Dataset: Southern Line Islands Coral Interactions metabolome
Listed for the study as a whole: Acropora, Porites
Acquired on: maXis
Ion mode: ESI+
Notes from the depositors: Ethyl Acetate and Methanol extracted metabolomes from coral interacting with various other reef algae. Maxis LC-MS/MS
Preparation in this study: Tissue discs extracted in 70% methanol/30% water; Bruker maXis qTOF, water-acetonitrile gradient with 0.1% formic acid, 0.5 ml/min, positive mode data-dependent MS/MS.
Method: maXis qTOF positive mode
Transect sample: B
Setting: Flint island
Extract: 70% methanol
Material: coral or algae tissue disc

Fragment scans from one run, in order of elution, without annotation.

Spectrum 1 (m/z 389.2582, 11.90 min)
| m/z | rel. int. |
|---|---|
| 103.959 | 60 |
| 111.046 | 64 |
| 150.025 | 60 |
| 175.027 | 66 |
| 193.078 | 60 |
| 219.857 | 58 |
| 221.116 | 100 |
| 233.074 | 67 |
| 262.772 | 70 |
| 273.145 | 56 |
| 287.148 | 71 |
| 298.348 | 75 |
| 305.173 | 67 |
| 307.350 | 69 |
| 318.208 | 59 |
| 329.202 | 71 |
| 331.183 | 59 |
| 373.236 | 60 |

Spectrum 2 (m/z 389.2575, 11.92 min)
| m/z | rel. int. |
|---|---|
| 111.042 | 9 |
| 129.064 | 15 |
| 149.019 | 10 |
| 164.082 | 9 |
| 203.111 | 8 |
| 227.180 | 8 |
| 246.154 | 10 |
| 251.125 | 8 |
| 263.163 | 9 |
| 276.123 | 13 |
| 277.183 | 8 |
| 283.122 | 8 |
| 286.815 | 8 |
| 323.259 | 9 |
| 329.162 | 8 |
| 333.167 | 8 |
| 387.237 | 13 |
| 389.253 | 100 |

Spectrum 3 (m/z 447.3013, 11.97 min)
| m/z | rel. int. |
|---|---|
| 125.090 | 61 |
| 133.092 | 53 |
| 178.988 | 100 |
| 221.116 | 58 |
| 249.147 | 48 |
| 259.027 | 61 |
| 312.137 | 52 |
| 327.217 | 48 |
| 377.340 | 50 |
| 378.225 | 53 |
| 386.245 | 50 |
| 389.196 | 52 |
| 428.346 | 57 |
| 429.443 | 49 |
| 445.248 | 100 |
| 445.283 | 78 |
| 445.327 | 99 |
| 445.363 | 73 |

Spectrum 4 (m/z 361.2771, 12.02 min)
| m/z | rel. int. |
|---|---|
| 125.108 | 34 |
| 158.966 | 100 |
| 188.915 | 54 |
| 225.112 | 35 |
| 226.952 | 34 |
| 233.059 | 30 |
| 239.132 | 30 |
| 243.060 | 34 |
| 249.129 | 29 |
| 254.121 | 36 |
| 271.149 | 27 |
| 275.132 | 27 |
| 275.169 | 27 |
| 299.191 | 30 |
| 303.158 | 37 |
| 305.177 | 32 |
| 346.208 | 41 |
| 359.206 | 44 |

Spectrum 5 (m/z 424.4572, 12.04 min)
| m/z | rel. int. |
|---|---|
| 121.105 | 56 |
| 123.079 | 50 |
| 135.005 | 78 |
| 166.074 | 58 |
| 172.010 | 55 |
| 172.168 | 100 |
| 173.174 | 63 |
| 186.182 | 87 |
| 200.207 | 48 |
| 201.209 | 64 |
| 244.881 | 56 |
| 255.118 | 48 |
| 256.276 | 51 |
| 279.161 | 48 |
| 296.145 | 52 |
| 376.973 | 50 |
| 389.338 | 49 |
| 422.309 | 51 |

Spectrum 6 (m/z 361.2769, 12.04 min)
| m/z | rel. int. |
|---|---|
| 92.049 | 37 |
| 123.117 | 48 |
| 158.966 | 54 |
| 199.030 | 40 |
| 212.147 | 34 |
| 225.010 | 36 |
| 226.955 | 35 |
| 247.993 | 34 |
| 249.132 | 60 |
| 249.189 | 43 |
| 250.110 | 35 |
| 255.159 | 46 |
| 257.083 | 52 |
| 301.177 | 37 |
| 319.228 | 40 |
| 359.205 | 100 |
| 359.265 | 40 |
| 361.277 | 73 |

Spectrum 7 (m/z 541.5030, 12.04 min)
| m/z | rel. int. |
|---|---|
| 181.085 | 17 |
| 195.099 | 17 |
| 205.079 | 15 |
| 226.948 | 16 |
| 239.129 | 16 |
| 240.099 | 17 |
| 247.198 | 17 |
| 282.145 | 15 |
| 438.811 | 16 |
| 471.108 | 17 |
| 505.312 | 18 |
| 510.852 | 17 |
| 539.238 | 17 |
| 539.285 | 26 |
| 539.316 | 29 |
| 539.380 | 23 |
| 539.473 | 100 |
| 539.535 | 19 |

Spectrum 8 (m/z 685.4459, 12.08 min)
| m/z | rel. int. |
|---|---|
| 149.042 | 5 |
| 221.088 | 4 |
| 226.951 | 6 |
| 263.130 | 3 |
| 356.072 | 6 |
| 359.032 | 4 |
| 361.202 | 4 |
| 391.228 | 4 |
| 429.092 | 5 |
| 461.392 | 3 |
| 501.271 | 4 |
| 542.299 | 4 |
| 682.628 | 4 |
| 683.435 | 7 |
| 683.486 | 4 |
| 683.548 | 4 |
| 683.603 | 7 |
| 685.436 | 100 |

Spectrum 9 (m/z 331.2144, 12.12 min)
| m/z | rel. int. |
|---|---|
| 123.037 | 6 |
| 123.082 | 13 |
| 123.124 | 9 |
| 177.055 | 12 |
| 179.103 | 11 |
| 182.115 | 16 |
| 195.091 | 13 |
| 232.187 | 10 |
| 265.119 | 11 |
| 275.139 | 7 |
| 285.182 | 19 |
| 314.251 | 10 |
| 329.195 | 15 |
| 329.385 | 14 |
| 331.211 | 100 |

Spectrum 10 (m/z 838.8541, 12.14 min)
| m/z | rel. int. |
|---|---|
| 48.930 | 14 |
| 158.968 | 13 |
| 174.181 | 14 |
| 186.128 | 15 |
| 198.119 | 13 |
| 215.152 | 16 |
| 226.951 | 86 |
| 288.198 | 16 |
| 290.256 | 14 |
| 294.935 | 14 |
| 320.221 | 14 |
| 362.928 | 68 |
| 417.359 | 15 |
| 430.915 | 100 |
| 431.932 | 24 |
| 601.498 | 16 |
| 702.862 | 13 |
| 835.606 | 18 |

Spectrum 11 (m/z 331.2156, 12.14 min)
| m/z | rel. int. |
|---|---|
| 108.077 | 9 |
| 123.051 | 10 |
| 133.104 | 8 |
| 144.014 | 8 |
| 156.824 | 9 |
| 159.113 | 7 |
| 162.089 | 7 |
| 165.080 | 8 |
| 173.050 | 9 |
| 193.090 | 16 |
| 252.761 | 6 |
| 255.159 | 8 |
| 263.124 | 8 |
| 276.173 | 8 |
| 287.196 | 6 |
| 306.154 | 8 |
| 329.194 | 8 |
| 331.211 | 100 |

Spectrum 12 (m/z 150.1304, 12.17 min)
| m/z | rel. int. |
|---|---|
| 105.049 | 40 |
| 117.059 | 33 |
| 120.079 | 100 |
| 121.081 | 47 |
| 125.113 | 40 |
| 133.075 | 67 |
| 134.102 | 70 |
| 135.095 | 43 |
| 135.110 | 22 |
| 136.894 | 12 |

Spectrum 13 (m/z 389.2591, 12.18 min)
| m/z | rel. int. |
|---|---|
| 105.952 | 67 |
| 107.870 | 57 |
| 142.944 | 52 |
| 157.078 | 71 |
| 179.114 | 64 |
| 184.984 | 51 |
| 188.980 | 52 |
| 195.143 | 56 |
| 205.150 | 56 |
| 223.163 | 61 |
| 249.148 | 51 |
| 273.171 | 52 |
| 277.139 | 52 |
| 279.157 | 56 |
| 319.267 | 59 |
| 329.172 | 100 |
| 329.201 | 55 |
| 359.256 | 57 |

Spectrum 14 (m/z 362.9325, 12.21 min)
| m/z | rel. int. |
|---|---|
| 90.981 | 15 |
| 139.115 | 14 |
| 158.963 | 91 |
| 165.087 | 15 |
| 179.106 | 15 |
| 206.197 | 14 |
| 221.081 | 14 |
| 221.110 | 14 |
| 226.951 | 25 |
| 242.876 | 14 |
| 249.180 | 24 |
| 251.128 | 13 |
| 293.179 | 14 |
| 295.152 | 19 |
| 301.208 | 15 |
| 361.159 | 42 |
| 361.234 | 42 |
| 361.268 | 100 |

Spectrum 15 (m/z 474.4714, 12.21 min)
| m/z | rel. int. |
|---|---|
| 116.054 | 52 |
| 172.115 | 100 |
| 189.121 | 49 |
| 205.131 | 51 |
| 213.180 | 62 |
| 219.098 | 64 |
| 277.146 | 52 |
| 289.165 | 52 |
| 387.247 | 52 |
| 389.157 | 51 |
| 389.188 | 49 |
| 392.852 | 51 |
| 403.236 | 53 |
| 418.280 | 49 |
| 432.231 | 60 |
| 459.326 | 53 |
| 471.378 | 82 |
| 472.275 | 69 |

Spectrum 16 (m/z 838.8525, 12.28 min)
| m/z | rel. int. |
|---|---|
| 137.064 | 10 |
| 155.072 | 11 |
| 194.088 | 9 |
| 226.955 | 53 |
| 294.939 | 18 |
| 297.232 | 9 |
| 311.186 | 10 |
| 362.928 | 60 |
| 365.070 | 11 |
| 409.221 | 9 |
| 430.915 | 100 |
| 498.905 | 24 |
| 506.959 | 9 |
| 529.371 | 9 |
| 708.472 | 9 |
| 834.615 | 36 |
| 835.627 | 27 |
| 836.622 | 13 |

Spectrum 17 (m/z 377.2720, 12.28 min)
| m/z | rel. int. |
|---|---|
| 106.078 | 30 |
| 107.966 | 28 |
| 109.027 | 33 |
| 163.076 | 27 |
| 179.119 | 34 |
| 185.122 | 35 |
| 195.099 | 27 |
| 220.099 | 34 |
| 247.154 | 30 |
| 258.147 | 32 |
| 272.336 | 31 |
| 278.131 | 35 |
| 291.172 | 31 |
| 315.240 | 38 |
| 317.179 | 32 |
| 317.207 | 31 |
| 319.168 | 29 |
| 375.248 | 100 |

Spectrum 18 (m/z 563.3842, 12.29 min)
| m/z | rel. int. |
|---|---|
| 90.947 | 10 |
| 121.024 | 11 |
| 123.042 | 11 |
| 158.962 | 24 |
| 193.086 | 10 |
| 219.145 | 10 |
| 226.952 | 100 |
| 227.961 | 12 |
| 229.264 | 10 |
| 282.292 | 10 |
| 391.307 | 10 |
| 405.205 | 11 |
| 447.374 | 11 |
| 532.260 | 10 |
| 560.440 | 13 |
| 560.505 | 13 |
| 561.363 | 31 |
| 561.544 | 12 |

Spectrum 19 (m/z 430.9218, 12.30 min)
| m/z | rel. int. |
|---|---|
| 105.073 | 12 |
| 158.964 | 100 |
| 162.069 | 14 |
| 186.054 | 14 |
| 203.105 | 16 |
| 226.947 | 16 |
| 226.966 | 14 |
| 237.120 | 14 |
| 278.184 | 13 |
| 296.134 | 13 |
| 311.249 | 14 |
| 311.296 | 80 |
| 312.302 | 19 |
| 331.255 | 12 |
| 334.167 | 12 |
| 361.269 | 12 |
| 372.964 | 13 |
| 429.341 | 12 |

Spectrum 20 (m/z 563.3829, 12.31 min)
| m/z | rel. int. |
|---|---|
| 139.068 | 12 |
| 158.966 | 41 |
| 226.953 | 100 |
| 241.149 | 12 |
| 274.188 | 16 |
| 333.202 | 12 |
| 373.218 | 12 |
| 389.236 | 13 |
| 479.368 | 13 |
| 507.412 | 13 |
| 518.455 | 12 |
| 545.342 | 12 |
| 560.338 | 16 |
| 560.377 | 13 |
| 560.440 | 16 |
| 561.324 | 30 |
| 561.360 | 38 |
| 561.401 | 22 |

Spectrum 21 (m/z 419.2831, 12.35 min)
| m/z | rel. int. |
|---|---|
| 95.085 | 48 |
| 121.109 | 59 |
| 150.132 | 49 |
| 207.089 | 52 |
| 278.142 | 48 |
| 293.165 | 56 |
| 303.193 | 48 |
| 306.209 | 52 |
| 317.217 | 49 |
| 333.264 | 73 |
| 343.228 | 57 |
| 389.914 | 52 |
| 403.255 | 60 |
| 417.185 | 91 |
| 417.270 | 87 |
| 417.290 | 70 |
| 417.296 | 100 |
| 417.372 | 52 |

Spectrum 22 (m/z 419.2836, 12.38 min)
| m/z | rel. int. |
|---|---|
| 149.134 | 43 |
| 158.967 | 53 |
| 178.095 | 48 |
| 195.063 | 44 |
| 199.083 | 44 |
| 235.130 | 88 |
| 246.138 | 52 |
| 286.956 | 45 |
| 291.160 | 83 |
| 329.240 | 47 |
| 359.259 | 46 |
| 361.167 | 51 |
| 373.227 | 55 |
| 375.224 | 69 |
| 417.234 | 78 |
| 417.248 | 100 |
| 417.283 | 89 |
| 417.326 | 49 |

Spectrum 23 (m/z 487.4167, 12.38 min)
| m/z | rel. int. |
|---|---|
| 88.074 | 47 |
| 123.119 | 36 |
| 147.027 | 40 |
| 149.022 | 35 |
| 158.966 | 64 |
| 175.156 | 34 |
| 192.144 | 34 |
| 239.128 | 41 |
| 261.148 | 40 |
| 265.125 | 38 |
| 275.128 | 40 |
| 287.155 | 36 |
| 401.196 | 35 |
| 428.148 | 36 |
| 473.386 | 36 |
| 485.345 | 61 |
| 485.365 | 50 |
| 485.400 | 100 |

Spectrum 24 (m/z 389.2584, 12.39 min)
| m/z | rel. int. |
|---|---|
| 108.079 | 32 |
| 123.084 | 35 |
| 132.989 | 32 |
| 135.048 | 38 |
| 153.058 | 44 |
| 173.126 | 33 |
| 188.987 | 38 |
| 189.087 | 40 |
| 193.080 | 37 |
| 251.120 | 35 |
| 253.080 | 40 |
| 269.264 | 38 |
| 270.932 | 37 |
| 291.998 | 37 |
| 317.186 | 58 |
| 321.174 | 34 |
| 374.241 | 35 |
| 387.233 | 100 |

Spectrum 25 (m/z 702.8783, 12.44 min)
| m/z | rel. int. |
|---|---|
| 158.964 | 12 |
| 199.085 | 5 |
| 226.952 | 100 |
| 236.170 | 5 |
| 294.939 | 10 |
| 297.005 | 5 |
| 351.227 | 5 |
| 362.926 | 34 |
| 407.261 | 6 |
| 430.909 | 10 |
| 522.597 | 7 |
| 551.268 | 6 |
| 699.415 | 9 |
| 699.553 | 6 |
| 699.599 | 6 |
| 700.483 | 5 |
| 700.576 | 6 |
| 700.663 | 7 |

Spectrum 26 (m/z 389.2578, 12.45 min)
| m/z | rel. int. |
|---|---|
| 111.077 | 44 |
| 139.135 | 46 |
| 149.019 | 73 |
| 149.058 | 49 |
| 160.917 | 46 |
| 233.109 | 47 |
| 233.130 | 52 |
| 235.174 | 46 |
| 253.137 | 45 |
| 273.038 | 57 |
| 275.088 | 51 |
| 279.146 | 46 |
| 293.188 | 53 |
| 319.148 | 53 |
| 333.184 | 45 |
| 387.120 | 46 |
| 387.180 | 99 |
| 387.230 | 100 |

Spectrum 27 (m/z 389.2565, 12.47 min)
| m/z | rel. int. |
|---|---|
| 123.042 | 10 |
| 150.027 | 8 |
| 168.907 | 7 |
| 177.092 | 7 |
| 179.121 | 8 |
| 193.085 | 7 |
| 217.121 | 7 |
| 233.110 | 7 |
| 251.099 | 9 |
| 251.131 | 7 |
| 307.192 | 7 |
| 329.208 | 7 |
| 329.255 | 8 |
| 330.199 | 7 |
| 331.215 | 7 |
| 372.154 | 7 |
| 387.233 | 13 |
| 389.253 | 100 |

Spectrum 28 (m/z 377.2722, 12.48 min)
| m/z | rel. int. |
|---|---|
| 107.965 | 83 |
| 123.048 | 58 |
| 175.035 | 48 |
| 201.088 | 51 |
| 203.108 | 59 |
| 217.106 | 48 |
| 261.142 | 49 |
| 265.103 | 67 |
| 273.223 | 49 |
| 277.143 | 100 |
| 289.144 | 58 |
| 314.286 | 62 |
| 315.197 | 51 |
| 354.799 | 54 |
| 359.184 | 56 |
| 375.173 | 51 |
| 375.243 | 96 |
| 377.273 | 63 |

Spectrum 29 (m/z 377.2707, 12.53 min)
| m/z | rel. int. |
|---|---|
| 97.064 | 40 |
| 121.103 | 40 |
| 153.093 | 41 |
| 158.965 | 34 |
| 162.990 | 36 |
| 180.045 | 34 |
| 207.096 | 35 |
| 240.136 | 70 |
| 264.174 | 50 |
| 275.163 | 34 |
| 277.136 | 40 |
| 291.167 | 35 |
| 309.129 | 34 |
| 320.196 | 48 |
| 335.934 | 37 |
| 354.167 | 34 |
| 375.243 | 100 |
| 375.281 | 47 |

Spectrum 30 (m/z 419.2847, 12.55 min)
| m/z | rel. int. |
|---|---|
| 90.975 | 36 |
| 184.137 | 42 |
| 188.916 | 45 |
| 233.085 | 37 |
| 235.132 | 57 |
| 237.132 | 40 |
| 249.116 | 41 |
| 251.137 | 39 |
| 303.215 | 39 |
| 333.212 | 52 |
| 357.223 | 39 |
| 359.247 | 38 |
| 360.218 | 48 |
| 371.179 | 40 |
| 417.255 | 48 |
| 417.286 | 52 |
| 417.299 | 100 |
| 417.377 | 41 |

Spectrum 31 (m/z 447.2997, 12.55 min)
| m/z | rel. int. |
|---|---|
| 107.968 | 19 |
| 188.982 | 11 |
| 201.006 | 10 |
| 237.111 | 10 |
| 261.154 | 10 |
| 297.166 | 10 |
| 332.230 | 10 |
| 333.178 | 18 |
| 335.135 | 11 |
| 335.161 | 10 |
| 346.755 | 10 |
| 361.267 | 14 |
| 387.288 | 11 |
| 389.122 | 12 |
| 445.289 | 23 |
| 445.326 | 17 |
| 445.367 | 14 |
| 447.294 | 100 |

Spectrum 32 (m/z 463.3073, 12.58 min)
| m/z | rel. int. |
|---|---|
| 123.935 | 22 |
| 137.129 | 25 |
| 197.075 | 22 |
| 211.139 | 28 |
| 214.995 | 22 |
| 226.949 | 33 |
| 255.089 | 22 |
| 288.158 | 22 |
| 291.157 | 37 |
| 375.283 | 22 |
| 387.259 | 31 |
| 401.316 | 22 |
| 408.980 | 23 |
| 443.349 | 29 |
| 461.278 | 83 |
| 461.330 | 35 |
| 461.368 | 40 |
| 463.307 | 100 |

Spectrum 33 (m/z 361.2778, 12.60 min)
| m/z | rel. int. |
|---|---|
| 90.989 | 36 |
| 123.077 | 36 |
| 123.130 | 44 |
| 132.987 | 37 |
| 158.964 | 100 |
| 167.065 | 36 |
| 188.987 | 42 |
| 205.153 | 40 |
| 226.953 | 36 |
| 275.172 | 36 |
| 292.162 | 36 |
| 295.105 | 36 |
| 300.839 | 37 |
| 301.156 | 39 |
| 325.058 | 37 |
| 359.199 | 44 |
| 359.253 | 80 |
| 361.278 | 37 |

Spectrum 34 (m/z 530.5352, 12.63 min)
| m/z | rel. int. |
|---|---|
| 107.972 | 63 |
| 167.034 | 51 |
| 226.954 | 73 |
| 227.186 | 49 |
| 233.122 | 53 |
| 261.038 | 49 |
| 305.191 | 64 |
| 319.190 | 50 |
| 357.161 | 59 |
| 363.284 | 49 |
| 379.279 | 51 |
| 498.795 | 48 |
| 513.202 | 54 |
| 524.449 | 61 |
| 528.369 | 63 |
| 528.448 | 52 |
| 528.553 | 88 |
| 530.529 | 100 |

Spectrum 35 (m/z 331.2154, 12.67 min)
| m/z | rel. int. |
|---|---|
| 91.053 | 52 |
| 125.099 | 62 |
| 135.115 | 64 |
| 171.102 | 85 |
| 178.092 | 48 |
| 189.129 | 66 |
| 206.105 | 100 |
| 232.132 | 74 |
| 240.262 | 49 |
| 244.081 | 34 |
| 263.123 | 57 |
| 265.138 | 59 |
| 268.275 | 49 |
| 275.019 | 43 |
| 275.138 | 57 |
| 277.099 | 41 |
| 329.088 | 54 |
| 329.200 | 52 |

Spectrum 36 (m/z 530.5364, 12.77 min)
| m/z | rel. int. |
|---|---|
| 106.067 | 53 |
| 150.081 | 55 |
| 165.085 | 52 |
| 167.068 | 100 |
| 221.122 | 57 |
| 226.952 | 69 |
| 263.120 | 64 |
| 295.077 | 49 |
| 373.222 | 54 |
| 375.212 | 90 |
| 431.280 | 51 |
| 457.346 | 61 |
| 473.330 | 77 |
| 485.396 | 53 |
| 496.345 | 53 |
| 527.436 | 52 |
| 528.379 | 53 |
| 528.553 | 98 |

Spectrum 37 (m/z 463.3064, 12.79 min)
| m/z | rel. int. |
|---|---|
| 139.021 | 27 |
| 165.057 | 24 |
| 179.111 | 32 |
| 193.094 | 26 |
| 220.149 | 27 |
| 221.770 | 28 |
| 229.122 | 25 |
| 242.250 | 34 |
| 249.053 | 26 |
| 256.266 | 25 |
| 291.236 | 28 |
| 361.306 | 26 |
| 364.271 | 35 |
| 373.279 | 29 |
| 377.254 | 32 |
| 443.328 | 25 |
| 461.290 | 37 |
| 463.300 | 100 |

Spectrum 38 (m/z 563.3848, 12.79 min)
| m/z | rel. int. |
|---|---|
| 111.117 | 18 |
| 137.836 | 12 |
| 158.964 | 29 |
| 216.925 | 12 |
| 222.120 | 10 |
| 226.953 | 100 |
| 226.993 | 10 |
| 279.169 | 13 |
| 294.937 | 16 |
| 305.179 | 14 |
| 375.267 | 10 |
| 389.345 | 10 |
| 560.346 | 14 |
| 561.364 | 31 |
| 561.408 | 17 |
| 561.443 | 22 |
| 561.863 | 12 |
| 563.380 | 98 |

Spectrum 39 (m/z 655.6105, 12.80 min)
| m/z | rel. int. |
|---|---|
| 137.063 | 46 |
| 226.952 | 100 |
| 259.186 | 43 |
| 277.150 | 39 |
| 297.286 | 47 |
| 299.180 | 38 |
| 321.183 | 39 |
| 331.266 | 61 |
| 341.265 | 38 |
| 353.207 | 38 |
| 417.268 | 45 |
| 417.369 | 38 |
| 430.908 | 52 |
| 515.364 | 41 |
| 585.544 | 45 |
| 653.412 | 45 |
| 653.457 | 40 |
| 653.591 | 78 |

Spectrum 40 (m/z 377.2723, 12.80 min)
| m/z | rel. int. |
|---|---|
| 124.048 | 37 |
| 158.967 | 40 |
| 221.113 | 37 |
| 223.130 | 39 |
| 232.138 | 34 |
| 243.081 | 35 |
| 245.072 | 39 |
| 249.147 | 35 |
| 262.120 | 40 |
| 277.092 | 32 |
| 299.149 | 35 |
| 317.184 | 39 |
| 317.208 | 63 |
| 319.124 | 41 |
| 321.208 | 41 |
| 375.227 | 76 |
| 375.251 | 100 |
| 375.312 | 34 |

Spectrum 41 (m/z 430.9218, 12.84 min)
| m/z | rel. int. |
|---|---|
| 90.979 | 17 |
| 108.058 | 13 |
| 110.016 | 16 |
| 121.099 | 13 |
| 158.963 | 100 |
| 164.990 | 13 |
| 226.956 | 29 |
| 303.185 | 13 |
| 303.227 | 14 |
| 311.294 | 42 |
| 312.290 | 13 |
| 319.183 | 14 |
| 329.177 | 13 |
| 363.206 | 14 |
| 367.238 | 17 |
| 375.311 | 14 |
| 429.219 | 25 |
| 429.253 | 20 |

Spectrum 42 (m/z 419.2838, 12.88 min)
| m/z | rel. int. |
|---|---|
| 123.041 | 55 |
| 161.125 | 52 |
| 165.092 | 60 |
| 179.105 | 54 |
| 192.190 | 54 |
| 207.052 | 52 |
| 233.085 | 47 |
| 263.133 | 57 |
| 277.135 | 47 |
| 277.211 | 59 |
| 292.157 | 48 |
| 293.134 | 99 |
| 362.192 | 48 |
| 375.219 | 49 |
| 402.197 | 46 |
| 402.312 | 46 |
| 417.251 | 75 |
| 417.289 | 100 |

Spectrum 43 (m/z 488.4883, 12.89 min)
| m/z | rel. int. |
|---|---|
| 158.966 | 100 |
| 214.094 | 48 |
| 216.928 | 47 |
| 219.138 | 54 |
| 287.162 | 46 |
| 289.206 | 50 |
| 307.217 | 47 |
| 313.201 | 65 |
| 333.240 | 46 |
| 405.286 | 53 |
| 430.884 | 48 |
| 431.306 | 54 |
| 434.905 | 55 |
| 469.287 | 45 |
| 485.402 | 65 |
| 486.271 | 75 |
| 486.378 | 80 |
| 488.491 | 58 |

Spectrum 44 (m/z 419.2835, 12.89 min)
| m/z | rel. int. |
|---|---|
| 121.101 | 71 |
| 158.977 | 64 |
| 165.055 | 65 |
| 213.015 | 55 |
| 247.101 | 60 |
| 247.164 | 53 |
| 252.319 | 69 |
| 283.079 | 53 |
| 291.149 | 63 |
| 291.234 | 65 |
| 293.163 | 80 |
| 305.163 | 63 |
| 305.226 | 57 |
| 308.226 | 61 |
| 319.182 | 53 |
| 348.225 | 63 |
| 417.252 | 97 |
| 417.300 | 100 |

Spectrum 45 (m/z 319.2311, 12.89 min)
| m/z | rel. int. |
|---|---|
| 97.067 | 84 |
| 123.042 | 95 |
| 129.064 | 70 |
| 139.110 | 72 |
| 193.089 | 84 |
| 231.094 | 28 |
| 247.095 | 49 |
| 252.094 | 100 |
| 261.107 | 77 |
| 261.145 | 61 |
| 264.171 | 47 |
| 275.169 | 74 |
| 276.166 | 84 |
| 279.022 | 81 |
| 303.160 | 98 |
| 317.193 | 98 |

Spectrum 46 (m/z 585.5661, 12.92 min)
| m/z | rel. int. |
|---|---|
| 123.040 | 27 |
| 134.979 | 27 |
| 137.117 | 23 |
| 153.051 | 24 |
| 174.938 | 23 |
| 219.138 | 24 |
| 226.953 | 35 |
| 242.929 | 22 |
| 291.114 | 22 |
| 375.249 | 35 |
| 379.117 | 27 |
| 464.514 | 24 |
| 583.398 | 25 |
| 583.448 | 47 |
| 583.486 | 26 |
| 583.543 | 100 |
| 583.892 | 38 |
| 585.560 | 76 |

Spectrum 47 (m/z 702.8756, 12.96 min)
| m/z | rel. int. |
|---|---|
| 193.083 | 6 |
| 223.898 | 5 |
| 226.952 | 100 |
| 321.186 | 6 |
| 333.330 | 6 |
| 362.928 | 31 |
| 366.154 | 6 |
| 430.911 | 12 |
| 435.261 | 6 |
| 458.923 | 6 |
| 461.331 | 6 |
| 487.336 | 5 |
| 495.188 | 6 |
| 500.909 | 6 |
| 503.429 | 7 |
| 543.493 | 5 |
| 632.582 | 5 |
| 700.491 | 7 |

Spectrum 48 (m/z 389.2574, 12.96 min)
| m/z | rel. int. |
|---|---|
| 102.128 | 59 |
| 123.119 | 62 |
| 139.077 | 55 |
| 149.025 | 59 |
| 166.079 | 68 |
| 178.986 | 89 |
| 188.990 | 55 |
| 211.128 | 69 |
| 219.132 | 55 |
| 240.179 | 58 |
| 243.196 | 59 |
| 249.126 | 63 |
| 260.094 | 59 |
| 289.189 | 63 |
| 291.155 | 55 |
| 333.207 | 58 |
| 341.186 | 66 |
| 387.235 | 100 |

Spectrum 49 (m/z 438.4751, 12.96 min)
| m/z | rel. int. |
|---|---|
| 164.916 | 28 |
| 167.060 | 24 |
| 181.082 | 25 |
| 186.185 | 100 |
| 209.085 | 29 |
| 214.226 | 35 |
| 225.112 | 26 |
| 229.040 | 25 |
| 235.055 | 29 |
| 235.126 | 36 |
| 255.143 | 26 |
| 271.106 | 27 |
| 305.137 | 24 |
| 311.098 | 27 |
| 371.162 | 25 |
| 371.222 | 31 |
| 389.204 | 26 |
| 418.379 | 28 |

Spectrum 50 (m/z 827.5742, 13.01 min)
| m/z | rel. int. |
|---|---|
| 115.086 | 11 |
| 221.086 | 11 |
| 226.954 | 22 |
| 251.102 | 14 |
| 277.152 | 11 |
| 283.128 | 12 |
| 319.223 | 17 |
| 341.096 | 11 |
| 352.896 | 20 |
| 417.195 | 11 |
| 420.883 | 24 |
| 494.564 | 12 |
| 667.521 | 16 |
| 684.640 | 12 |
| 759.577 | 100 |
| 760.583 | 44 |
| 761.585 | 43 |
| 825.703 | 19 |

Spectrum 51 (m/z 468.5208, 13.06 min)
| m/z | rel. int. |
|---|---|
| 108.087 | 44 |
| 128.144 | 44 |
| 129.992 | 51 |
| 138.098 | 51 |
| 139.117 | 54 |
| 172.115 | 100 |
| 173.018 | 48 |
| 207.090 | 58 |
| 245.127 | 51 |
| 254.283 | 75 |
| 258.279 | 55 |
| 265.969 | 51 |
| 268.304 | 48 |
| 277.132 | 49 |
| 309.166 | 81 |
| 332.724 | 45 |
| 335.138 | 54 |
| 465.297 | 88 |

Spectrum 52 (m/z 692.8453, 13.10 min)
| m/z | rel. int. |
|---|---|
| 158.967 | 16 |
| 191.031 | 14 |
| 201.008 | 16 |
| 216.923 | 36 |
| 226.951 | 100 |
| 229.104 | 13 |
| 233.152 | 15 |
| 247.044 | 17 |
| 294.934 | 14 |
| 311.298 | 38 |
| 345.100 | 13 |
| 351.067 | 13 |
| 362.923 | 14 |
| 430.924 | 14 |
| 583.461 | 14 |
| 629.906 | 16 |
| 657.934 | 14 |
| 690.767 | 32 |

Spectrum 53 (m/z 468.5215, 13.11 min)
| m/z | rel. int. |
|---|---|
| 101.061 | 42 |
| 172.113 | 100 |
| 173.110 | 52 |
| 193.077 | 43 |
| 226.251 | 41 |
| 236.137 | 45 |
| 242.947 | 39 |
| 254.285 | 43 |
| 268.304 | 45 |
| 285.155 | 43 |
| 298.162 | 51 |
| 322.164 | 41 |
| 334.953 | 41 |
| 338.173 | 45 |
| 347.292 | 40 |
| 435.306 | 41 |
| 466.305 | 87 |
| 466.534 | 58 |

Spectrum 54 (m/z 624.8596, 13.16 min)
| m/z | rel. int. |
|---|---|
| 158.962 | 27 |
| 181.080 | 12 |
| 216.926 | 19 |
| 218.921 | 31 |
| 226.953 | 100 |
| 235.139 | 14 |
| 271.986 | 12 |
| 323.188 | 13 |
| 353.033 | 12 |
| 356.880 | 12 |
| 362.054 | 12 |
| 412.858 | 14 |
| 419.114 | 12 |
| 420.882 | 12 |
| 433.077 | 12 |
| 471.273 | 12 |
| 540.359 | 14 |
| 621.418 | 43 |

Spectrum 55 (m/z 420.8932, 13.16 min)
| m/z | rel. int. |
|---|---|
| 90.989 | 15 |
| 158.962 | 40 |
| 181.056 | 16 |
| 206.086 | 18 |
| 216.924 | 49 |
| 218.921 | 31 |
| 233.120 | 18 |
| 241.140 | 15 |
| 250.202 | 17 |
| 269.118 | 18 |
| 293.138 | 17 |
| 331.289 | 27 |
| 376.163 | 16 |
| 384.208 | 16 |
| 418.199 | 15 |
| 419.206 | 17 |
| 419.275 | 100 |
| 419.315 | 34 |

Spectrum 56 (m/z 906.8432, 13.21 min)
| m/z | rel. int. |
|---|---|
| 158.966 | 14 |
| 226.951 | 100 |
| 242.284 | 18 |
| 258.902 | 15 |
| 294.947 | 37 |
| 362.921 | 40 |
| 365.229 | 15 |
| 430.917 | 56 |
| 498.907 | 21 |
| 522.598 | 21 |
| 566.890 | 54 |
| 624.673 | 15 |
| 634.877 | 91 |
| 702.856 | 68 |
| 703.872 | 38 |
| 769.477 | 16 |
| 770.847 | 53 |
| 838.849 | 33 |

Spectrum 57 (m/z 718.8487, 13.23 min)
| m/z | rel. int. |
|---|---|
| 93.980 | 30 |
| 155.106 | 30 |
| 226.951 | 74 |
| 242.919 | 56 |
| 251.134 | 26 |
| 296.309 | 34 |
| 310.909 | 64 |
| 323.882 | 29 |
| 362.929 | 96 |
| 378.899 | 64 |
| 442.867 | 26 |
| 446.886 | 100 |
| 447.871 | 26 |
| 451.894 | 30 |
| 522.614 | 34 |
| 581.862 | 33 |
| 648.474 | 28 |
| 675.066 | 28 |

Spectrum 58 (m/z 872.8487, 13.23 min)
| m/z | rel. int. |
|---|---|
| 112.975 | 32 |
| 140.066 | 43 |
| 174.938 | 32 |
| 226.952 | 100 |
| 228.959 | 32 |
| 242.922 | 37 |
| 243.932 | 32 |
| 259.895 | 35 |
| 284.893 | 42 |
| 294.930 | 35 |
| 362.920 | 37 |
| 365.189 | 42 |
| 570.149 | 30 |
| 694.759 | 33 |
| 733.519 | 34 |
| 734.840 | 31 |
| 753.467 | 50 |
| 801.443 | 31 |

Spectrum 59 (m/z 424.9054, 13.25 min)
| m/z | rel. int. |
|---|---|
| 123.037 | 45 |
| 123.078 | 50 |
| 137.117 | 45 |
| 170.930 | 44 |
| 201.008 | 39 |
| 203.917 | 39 |
| 213.084 | 44 |
| 214.919 | 57 |
| 215.123 | 39 |
| 220.937 | 100 |
| 222.940 | 42 |
| 239.901 | 59 |
| 240.889 | 43 |
| 250.944 | 40 |
| 283.912 | 43 |
| 311.304 | 48 |
| 339.217 | 39 |
| 397.143 | 42 |

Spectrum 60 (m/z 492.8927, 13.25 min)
| m/z | rel. int. |
|---|---|
| 124.090 | 17 |
| 200.036 | 15 |
| 220.932 | 21 |
| 221.122 | 14 |
| 226.945 | 20 |
| 288.923 | 100 |
| 289.931 | 14 |
| 291.155 | 13 |
| 356.116 | 16 |
| 363.811 | 14 |
| 364.176 | 14 |
| 379.810 | 14 |
| 449.792 | 18 |
| 453.116 | 14 |
| 453.794 | 15 |
| 458.849 | 15 |
| 489.962 | 20 |
| 491.310 | 18 |
